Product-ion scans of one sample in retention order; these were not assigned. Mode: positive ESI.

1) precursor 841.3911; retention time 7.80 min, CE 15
BEGIN PEAKS
763.5491 <100>
814.0173 <99>
755.8110 <76>
815.3838 <70>
803.3063 <68>
742.1198 <65>
779.7500 <63>
809.0963 <61>
834.0248 <61>
806.8718 <57>
832.9308 <55>
129.1030 <55>
792.0881 <52>
799.7731 <51>
825.5290 <49>
716.2936 <43>
836.9739 <42>
792.9526 <42>
817.6776 <41>
833.9343 <41>
815.9810 <40>
807.2083 <40>
END PEAKS

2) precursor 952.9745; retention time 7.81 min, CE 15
BEGIN PEAKS
96.9883 <100>
801.4304 <77>
848.6320 <76>
951.1755 <67>
946.0551 <66>
749.3715 <60>
942.0247 <58>
834.1955 <57>
129.1030 <57>
912.2792 <56>
943.1006 <56>
937.1232 <54>
918.3263 <53>
717.4334 <52>
800.2009 <50>
940.9985 <49>
708.8503 <47>
951.2171 <46>
945.2944 <44>
936.8531 <44>
776.8552 <43>
631.9106 <43>
END PEAKS

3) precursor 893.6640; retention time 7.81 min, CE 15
BEGIN PEAKS
829.2448 <100>
123.1237 <99>
875.2027 <76>
891.4733 <73>
891.8372 <60>
889.9557 <59>
769.6937 <57>
129.1027 <53>
882.4128 <50>
824.4966 <46>
883.9629 <45>
818.3449 <44>
879.8281 <44>
120.0819 <44>
890.5152 <44>
881.7802 <42>
882.8909 <42>
890.2120 <41>
844.7865 <40>
717.4315 <40>
871.0034 <40>
891.7846 <35>
END PEAKS

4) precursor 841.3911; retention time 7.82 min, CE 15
BEGIN PEAKS
839.2178 <100>
835.9804 <90>
129.1035 <89>
794.8975 <70>
727.7102 <60>
833.3153 <58>
827.8567 <57>
120.0823 <57>
483.1297 <57>
833.1370 <56>
700.8538 <55>
721.3277 <54>
641.9305 <53>
717.4310 <52>
84.0816 <51>
787.8435 <47>
752.2383 <46>
839.4277 <44>
821.6324 <44>
682.5011 <41>
731.3013 <41>
86.0978 <41>
END PEAKS

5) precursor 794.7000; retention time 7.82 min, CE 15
BEGIN PEAKS
129.1026 <100>
733.0203 <93>
646.1571 <84>
566.0102 <73>
768.8810 <70>
84.0807 <70>
780.4808 <62>
766.5886 <62>
120.0822 <55>
769.0139 <54>
717.4245 <49>
736.5806 <49>
762.5649 <49>
724.1299 <48>
774.4779 <47>
136.0753 <46>
616.8409 <45>
783.5524 <45>
762.2418 <45>
70.0655 <45>
782.4645 <44>
782.7689 <43>
END PEAKS

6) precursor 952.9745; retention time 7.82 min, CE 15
BEGIN PEAKS
951.4332 <100>
917.8986 <87>
940.7578 <83>
923.6799 <75>
930.5221 <67>
741.4584 <60>
932.8007 <59>
129.1030 <51>
937.1160 <48>
870.5791 <44>
951.1240 <42>
917.6580 <41>
931.9724 <40>
945.1233 <38>
942.2917 <38>
941.1655 <37>
938.4958 <37>
947.8965 <37>
951.3697 <36>
905.5765 <36>
926.3596 <36>
945.6440 <35>
END PEAKS

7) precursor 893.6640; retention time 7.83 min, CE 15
BEGIN PEAKS
890.6640 <100>
865.4484 <97>
882.3520 <96>
866.9338 <85>
881.4715 <85>
862.9699 <82>
824.4966 <77>
84.0812 <76>
891.6148 <74>
808.4042 <71>
873.9194 <71>
824.0948 <71>
890.7869 <70>
858.9297 <70>
129.1026 <65>
830.8191 <61>
845.6897 <61>
891.5779 <57>
812.7903 <56>
858.6996 <55>
854.7371 <53>
699.3907 <52>
END PEAKS

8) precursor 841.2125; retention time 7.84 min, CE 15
BEGIN PEAKS
713.0607 <100>
767.7795 <96>
827.4935 <75>
810.7572 <73>
761.5956 <72>
129.1033 <71>
80.8865 <69>
766.4465 <67>
749.2962 <64>
754.4839 <64>
841.2086 <64>
824.1941 <63>
762.6825 <58>
743.3647 <57>
699.0673 <55>
837.8898 <54>
833.2593 <54>
801.5870 <54>
808.4774 <50>
578.7590 <50>
831.1740 <49>
669.9186 <47>
END PEAKS

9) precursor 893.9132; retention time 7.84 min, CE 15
BEGIN PEAKS
865.7451 <100>
129.1031 <94>
885.0222 <85>
824.5015 <82>
882.2218 <76>
878.2213 <70>
861.5995 <66>
891.6475 <64>
871.0218 <60>
120.0814 <57>
869.9302 <57>
876.8875 <56>
884.4600 <56>
887.3323 <56>
885.0453 <56>
86.0965 <56>
717.4319 <55>
886.8840 <55>
885.2958 <54>
886.6942 <53>
810.4186 <52>
829.5476 <52>
END PEAKS

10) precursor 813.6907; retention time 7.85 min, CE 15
BEGIN PEAKS
129.1031 <100>
84.0823 <95>
804.9246 <93>
776.5676 <73>
120.0817 <71>
801.1683 <68>
796.6198 <64>
795.6227 <61>
806.8908 <58>
804.8653 <57>
621.5891 <56>
759.4448 <55>
723.6359 <54>
136.0776 <54>
110.0734 <53>
806.9064 <52>
70.0650 <51>
795.2429 <51>
724.6122 <50>
166.1151 <49>
802.9277 <48>
772.4588 <47>
END PEAKS

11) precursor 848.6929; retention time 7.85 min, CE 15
BEGIN PEAKS
806.1198 <100>
845.3638 <81>
845.5673 <81>
129.1033 <80>
841.3486 <79>
758.1019 <70>
835.7531 <67>
86.0974 <66>
136.0762 <57>
812.0586 <57>
847.1344 <55>
832.5839 <52>
815.8196 <47>
821.6795 <46>
829.2412 <45>
841.4597 <45>
812.1221 <45>
833.9020 <44>
823.4505 <42>
584.6857 <41>
842.4312 <41>
755.5638 <39>
END PEAKS

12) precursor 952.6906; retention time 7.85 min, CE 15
BEGIN PEAKS
940.9116 <100>
921.0255 <71>
949.8708 <54>
939.5385 <52>
844.5398 <45>
920.6998 <42>
945.7515 <40>
944.9854 <40>
950.9708 <38>
731.4151 <37>
915.8835 <37>
129.1033 <36>
932.8862 <35>
894.9051 <35>
929.3143 <34>
942.3030 <34>
844.9581 <34>
844.9931 <33>
950.0111 <33>
822.2060 <32>
827.7098 <32>
932.9906 <32>
END PEAKS

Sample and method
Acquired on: Waters SYNAPT G2-S
